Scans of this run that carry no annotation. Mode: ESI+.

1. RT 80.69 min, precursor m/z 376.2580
140.075   0.18
207.174   0.07
231.159   0.05
240.243   0.04
259.156   0.32
291.158   0.25
292.243   0.13
293.295   0.26
302.298   0.16
317.082   0.17
318.183   1.00
319.203   0.22
328.377   0.22
332.135   0.08
333.336   0.08
334.385   0.11
341.214   0.18
346.306   0.04
348.335   0.05
358.246   0.84
359.320   0.66

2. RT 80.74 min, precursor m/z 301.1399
119.093   0.38
158.121   0.07
179.162   0.21
183.181   0.12
196.107   0.25
203.973   0.16
217.172   0.45
223.230   0.15
229.273   0.36
241.209   0.33
245.289   1.00
256.222   0.15
259.083   0.54
264.136   0.15
284.285   0.52
285.028   0.44

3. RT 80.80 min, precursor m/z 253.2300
113.136   0.04
138.113   0.37
140.177   0.11
154.197   0.18
180.207   0.44
181.231   1.00
195.219   0.10
196.251   0.63
211.186   0.10
236.272   0.29

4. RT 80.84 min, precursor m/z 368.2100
132.140   1.00
308.324   0.05
350.396   0.19

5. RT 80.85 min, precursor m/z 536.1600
149.045   0.53
167.055   0.21
221.084   0.10
223.063   0.10
225.042   0.05
239.094   0.07
261.905   0.04
281.051   0.53
299.061   1.00
302.908   0.07
320.918   0.15
322.914   0.08
341.016   0.07
344.976   0.25
358.843   0.15
359.028   0.15
392.849   0.06
415.036   0.34
417.856   0.54
451.860   0.06
476.759   0.08
476.869   0.33

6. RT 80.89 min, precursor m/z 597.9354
297.315   0.10
353.342   0.14
381.378   0.06
438.671   0.07
465.526   0.11
466.549   0.14
481.734   0.08
483.051   0.07
484.506   0.06
493.556   0.07
499.586   0.06
509.556   0.06
513.330   0.27
523.617   0.06
536.700   0.07
537.813   0.69
538.621   0.28
539.803   0.13
540.645   0.16
541.527   0.08
552.612   0.07
553.689   0.09
562.850   0.16
563.749   0.09
569.653   0.08
579.655   0.69
580.693   1.00
581.614   0.85

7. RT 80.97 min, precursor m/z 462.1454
377.314   0.06
402.413   0.06
404.455   0.05
445.264   1.00

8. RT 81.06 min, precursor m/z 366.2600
165.123   0.05
198.252   0.09
220.207   0.05
222.238   0.15
268.297   0.15
279.269   0.07
290.181   0.07
305.702   0.10
306.376   0.17
307.322   0.12
308.315   0.21
309.200   0.16
324.282   0.11
347.751   0.07
348.388   1.00
349.397   0.55

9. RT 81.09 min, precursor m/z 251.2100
108.111   0.16
139.143   1.00
140.043   0.36
147.149   0.12
175.190   0.24
181.196   0.12
216.226   0.10

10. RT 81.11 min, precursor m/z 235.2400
121.164   0.09
132.176   0.66
133.073   0.05
136.163   0.42
138.994   0.10
165.180   0.13
174.222   0.19
179.177   0.15
193.178   1.00
193.935   0.08

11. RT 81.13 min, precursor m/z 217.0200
115.125   0.07
128.999   0.06
141.124   0.14
143.184   0.21
157.156   1.00
158.153   0.70
159.053   0.11
162.211   0.04
171.160   0.06
174.182   0.12
176.112   0.26

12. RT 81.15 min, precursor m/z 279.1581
149.146   0.20
205.136   1.00
205.829   0.12

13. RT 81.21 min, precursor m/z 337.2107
179.183   0.07
253.297   0.10
277.313   0.33
295.274   0.12
319.372   1.00
320.244   0.09

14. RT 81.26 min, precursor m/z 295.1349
124.950   0.15
142.046   0.15
154.050   0.24
156.902   0.20
174.867   0.26
179.088   0.39
221.277   0.21
235.144   0.93
239.103   1.00
249.296   0.29

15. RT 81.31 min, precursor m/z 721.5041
184.145   0.78
185.099   0.12
533.393   0.13
537.594   0.12
579.516   0.13
581.044   0.45
589.507   0.14
595.514   0.82
596.524   0.25
597.808   0.35
606.856   0.21
617.304   0.12
623.691   0.22
630.058   0.12
636.337   0.39
637.268   0.12
644.375   0.15
649.697   0.12
658.838   0.16
659.699   0.12
661.050   0.42
661.853   0.19
662.790   0.34
663.604   0.44
686.004   0.12
702.994   0.71
703.905   1.00
704.844   0.52

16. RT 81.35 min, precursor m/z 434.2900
123.130   0.05
178.106   0.05
209.231   0.05
241.271   0.05
276.315   0.11
301.205   0.05
317.129   0.06
321.107   0.34
322.219   0.16
323.131   0.46
324.055   0.05
325.224   0.13
326.271   0.05
345.393   0.05
349.322   0.30
350.353   0.12
352.364   0.06
362.442   0.12
371.931   0.08
376.340   0.32
390.298   0.06
392.413   0.08
398.828   0.06
405.181   0.12
406.474   0.08
415.236   0.06
416.500   0.92
417.514   1.00

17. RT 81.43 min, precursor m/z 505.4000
281.344   0.09
283.228   0.06
331.393   0.05
332.394   0.08
343.224   0.05
345.338   0.06
361.369   0.04
365.658   0.05
374.816   0.06
387.281   0.06
417.202   0.04
420.082   0.10
421.423   0.07
433.825   0.05
445.506   0.29
447.464   0.23
448.529   0.07
449.414   0.08
461.764   0.05
463.393   0.09
469.460   0.09
473.540   0.05
474.765   0.04
487.537   1.00
488.565   0.14
489.362   0.08
497.254   0.20

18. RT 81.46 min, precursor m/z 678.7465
356.711   0.07
535.575   0.04
547.981   0.05
594.217   0.04
617.986   0.07
618.806   0.11
619.830   0.05
620.808   0.09
623.757   0.06
634.525   0.07
661.076   1.00
661.779   0.86
662.667   0.13

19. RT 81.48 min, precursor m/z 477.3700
123.152   0.09
163.149   0.05
179.202   0.05
315.362   0.06
318.165   0.06
323.229   0.08
351.245   0.07
361.270   0.06
371.354   0.08
374.399   0.07
376.006   0.07
387.325   0.06
390.373   0.09
392.342   0.26
413.824   0.08
417.425   0.46
418.398   0.22
419.449   0.49
420.181   0.15
421.481   0.11
431.697   0.15
436.398   0.06
441.797   0.12
444.305   0.06
448.358   0.07
449.728   0.13
460.496   1.00
461.561   0.17

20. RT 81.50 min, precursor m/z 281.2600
147.141   0.07
149.192   0.16
167.215   0.33
183.176   0.20
184.227   0.17
205.203   0.27
206.230   0.60
207.165   1.00
208.121   0.22
211.833   0.09
225.202   0.16
235.296   0.20
239.286   0.19
265.097   0.12

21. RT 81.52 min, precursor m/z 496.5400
283.304   0.12
284.348   0.04
395.755   0.04
411.362   0.16
412.271   0.04
418.439   0.04
436.331   0.18
437.393   0.13
438.436   0.10
439.373   0.14
440.320   0.57
441.388   0.12
451.502   0.06
453.329   0.04
454.461   0.06
461.485   0.12
478.703   1.00
479.587   0.88

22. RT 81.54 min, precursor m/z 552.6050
534.819   1.00
535.790   0.40

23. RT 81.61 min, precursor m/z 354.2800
175.198   1.00
175.928   0.05

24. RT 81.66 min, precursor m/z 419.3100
149.023   0.40
360.838   1.00

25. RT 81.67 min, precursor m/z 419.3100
149.092   0.17
221.226   0.05
274.149   0.04
275.243   1.00
293.332   0.35
345.099   0.05
359.339   0.11
361.040   0.10
401.487   0.34

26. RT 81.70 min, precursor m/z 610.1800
221.185   0.04
281.119   0.06
355.161   1.00
355.848   0.08
371.256   0.06
577.296   0.07
591.836   0.50
592.893   0.27

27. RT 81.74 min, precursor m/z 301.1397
97.071   0.17
123.160   0.32
150.053   0.11
162.162   0.23
170.215   0.18
171.195   0.20
173.122   0.37
181.222   0.22
200.113   0.48
213.192   0.58
215.205   0.52
217.256   0.61
241.250   0.97
243.283   0.49
245.240   0.97
255.293   1.00
256.266   0.41
265.221   0.11
266.306   0.20
273.328   0.27
280.217   0.16
284.277   0.67

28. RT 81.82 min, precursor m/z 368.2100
261.292   0.06
283.264   0.09
290.156   0.07
292.285   0.08
310.364   0.19
312.191   0.05
323.750   0.06
349.199   0.05
350.397   1.00
351.384   0.26

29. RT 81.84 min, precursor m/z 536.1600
149.045   0.41
167.055   0.15
221.084   0.07
223.063   0.09
239.094   0.05
281.051   0.55
299.061   1.00
302.908   0.04
320.919   0.08
322.915   0.05
341.017   0.08
344.975   0.13
359.027   0.14
415.035   0.52
417.856   0.26
451.861   0.06
476.758   0.08
476.869   0.47
503.106   0.07

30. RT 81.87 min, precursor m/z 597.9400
362.808   0.07
369.389   0.12
385.443   0.11
387.727   0.08
445.319   0.08
452.919   0.09
454.928   0.08
509.356   0.16
511.488   0.23
512.592   0.09
513.409   0.64
521.572   0.12
522.607   0.09
535.627   0.10
537.601   0.46
538.546   0.27
539.832   0.28
540.745   0.11
541.504   0.13
542.735   0.09
553.694   0.07
554.518   0.16
555.544   0.07
562.564   0.13
579.688   1.00
580.622   0.99
581.602   0.60
588.869   0.17

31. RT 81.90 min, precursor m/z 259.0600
90.070   0.04
129.157   0.20
162.994   0.09
176.097   0.04
185.193   1.00
199.243   0.76
213.216   0.11
218.090   0.06
241.270   0.67

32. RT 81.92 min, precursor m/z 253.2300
113.101   0.06
141.182   0.17
141.885   0.05
153.175   0.37
178.185   0.49
180.233   1.00
182.084   0.16
194.088   0.05
197.019   0.26
211.155   0.56
212.150   0.05

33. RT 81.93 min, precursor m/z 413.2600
171.193   0.07
301.275   1.00
302.266   0.07
328.133   0.07
353.364   0.15
355.206   0.13
371.354   0.09
377.331   0.07
396.420   0.07

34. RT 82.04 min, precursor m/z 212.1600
100.878   0.04
124.072   0.05
126.152   0.41
141.132   0.10
142.166   0.05
194.170   1.00
196.076   0.08

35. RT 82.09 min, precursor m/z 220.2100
132.906   0.26
137.170   0.12
141.147   0.07
148.192   0.07
163.092   1.00
164.136   0.54
204.003   0.15
215.927   0.19

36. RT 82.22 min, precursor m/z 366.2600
106.858   0.18
114.091   0.19
142.993   0.18
154.120   1.00
185.800   0.21
221.086   0.27
259.873   0.20
268.300   0.23
269.830   0.19
330.207   0.20
348.221   0.30
348.293   0.31
349.262   0.18

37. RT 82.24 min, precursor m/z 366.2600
123.157   0.04
142.166   0.07
181.230   0.05
196.251   0.05
234.265   0.08
240.197   0.06
246.033   0.04
266.281   0.05
281.318   0.10
282.226   0.07
292.362   0.10
295.365   0.06
299.059   0.04
303.373   0.11
306.349   0.34
308.311   0.10
322.734   0.12
330.143   0.09
337.132   0.06
338.413   0.10
345.259   0.05
348.409   1.00

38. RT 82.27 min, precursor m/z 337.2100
151.121   0.42
154.198   0.16
155.061   0.18
163.178   0.17
169.168   0.33
179.144   0.65
207.253   0.28
225.117   0.21
237.104   0.18
238.300   0.69
252.302   0.34
253.319   0.22
260.308   0.32
261.286   0.22
262.993   0.55
267.157   0.15
275.332   0.23
276.339   0.20
279.236   0.85
280.215   0.55
281.205   0.21
295.240   1.00
303.007   0.16
309.384   0.76
320.306   0.96
321.184   0.15

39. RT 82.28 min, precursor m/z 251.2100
140.099   0.09
140.893   0.05
191.215   0.59
192.201   0.09
194.250   1.00
195.224   0.12
205.248   0.13
206.265   0.05
208.256   0.08
209.230   0.16
210.208   0.05
216.084   0.05

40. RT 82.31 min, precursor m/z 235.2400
119.062   0.04
135.077   0.04
138.181   1.00
153.197   0.30
165.011   0.09
177.145   0.10
178.214   0.96
192.189   0.14
193.123   0.61
193.991   0.10

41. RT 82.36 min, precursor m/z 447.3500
99.105   0.14
141.098   0.66
149.059   0.08
235.205   0.08
288.170   0.06
289.196   1.00
307.326   0.27
361.889   0.04
387.387   0.08
389.313   0.09
429.456   0.26
430.377   0.09
431.174   0.69

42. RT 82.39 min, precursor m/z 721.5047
184.073   1.00
185.077   0.07

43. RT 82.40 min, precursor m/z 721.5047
184.151   0.71
185.078   0.14
436.442   0.10
464.548   0.10
469.515   0.11
569.115   0.10
573.523   0.15
575.872   0.13
580.788   0.20
595.646   0.57
597.723   0.32
603.692   0.17
606.795   0.12
623.823   0.23
635.517   0.11
636.584   0.48
640.028   0.15
659.980   0.12
660.979   0.25
661.779   0.41
662.921   0.14
663.769   0.19
677.609   0.13
685.009   0.11
685.838   0.16
702.918   0.66
703.793   1.00
704.819   0.56

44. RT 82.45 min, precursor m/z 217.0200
72.916   0.05
119.005   0.04
123.143   0.05
147.040   0.07
155.197   0.34
156.182   0.17
157.146   1.00
159.134   0.12
160.196   0.07
173.213   0.37
175.067   0.42
176.148   0.57
179.931   0.04
184.148   0.07
185.216   0.10
189.183   0.11
198.244   0.37
214.151   0.07

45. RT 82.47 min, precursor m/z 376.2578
140.129   0.22
152.122   0.04
222.197   0.09
259.173   0.18
261.206   0.07
291.142   0.15
292.195   0.11
293.299   0.21
294.251   0.04
299.697   0.05
301.275   0.06
307.385   0.05
316.170   0.25
317.212   0.22
318.071   1.00
319.167   0.21
328.168   0.14
334.322   0.06
341.410   0.07
358.346   0.75
359.340   0.52
368.047   0.09

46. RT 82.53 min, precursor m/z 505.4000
283.338   0.12
311.346   0.07
332.401   0.08
343.234   0.13
349.427   0.08
363.288   0.07
389.464   0.07
417.418   0.08
419.683   0.13
420.414   0.10
421.226   0.14
429.429   0.09
431.502   0.12
443.521   0.09
444.799   0.09
447.457   0.29
448.288   0.07
459.543   0.09
460.310   0.07
461.666   0.07
462.530   0.09
463.428   0.15
475.489   0.10
487.557   1.00
488.593   0.15
489.405   0.08
497.155   0.28
498.022   0.08

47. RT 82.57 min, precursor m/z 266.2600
152.182   0.16
155.104   0.07
166.165   0.59
167.163   0.62
168.157   0.06
169.199   0.08
180.208   1.00
180.972   0.06
192.248   0.04
194.250   0.60
195.126   0.06
209.223   0.75
248.273   0.26
249.184   0.15

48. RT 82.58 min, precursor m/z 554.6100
283.319   0.01
296.331   0.26
297.334   0.34
298.337   0.05
300.325   0.03
301.328   0.03
535.599   0.17
536.602   0.05
554.613   1.00

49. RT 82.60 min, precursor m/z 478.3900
102.128   0.09
304.902   0.13
322.914   0.30
360.838   0.27
418.856   0.11
419.851   1.00

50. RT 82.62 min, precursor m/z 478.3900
180.061   0.07
324.998   0.05
347.330   0.05
357.418   0.09
360.100   0.11
393.239   0.26
394.135   0.15
397.401   0.08
404.406   0.13
405.392   0.06
416.349   0.08
417.772   0.12
420.496   0.17
421.470   0.20
425.070   0.08
432.484   0.08
433.416   0.16
434.400   0.10
435.376   0.12
436.528   0.13
437.415   0.11
443.360   0.07
450.012   0.07
459.672   0.23
460.522   1.00
461.457   0.78
462.719   0.05
469.683   0.07

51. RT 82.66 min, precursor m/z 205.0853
101.015   0.05
121.121   0.10
149.183   1.00
161.206   0.11
163.095   0.66
164.126   0.20
188.224   0.07

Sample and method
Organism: Homo sapiens
MS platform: LTQ Orbitrap Velos
Material: primary human airway epithelial cells
Method: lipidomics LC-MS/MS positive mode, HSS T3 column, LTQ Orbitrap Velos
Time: 0 h
Treatment: mock infection
Dataset: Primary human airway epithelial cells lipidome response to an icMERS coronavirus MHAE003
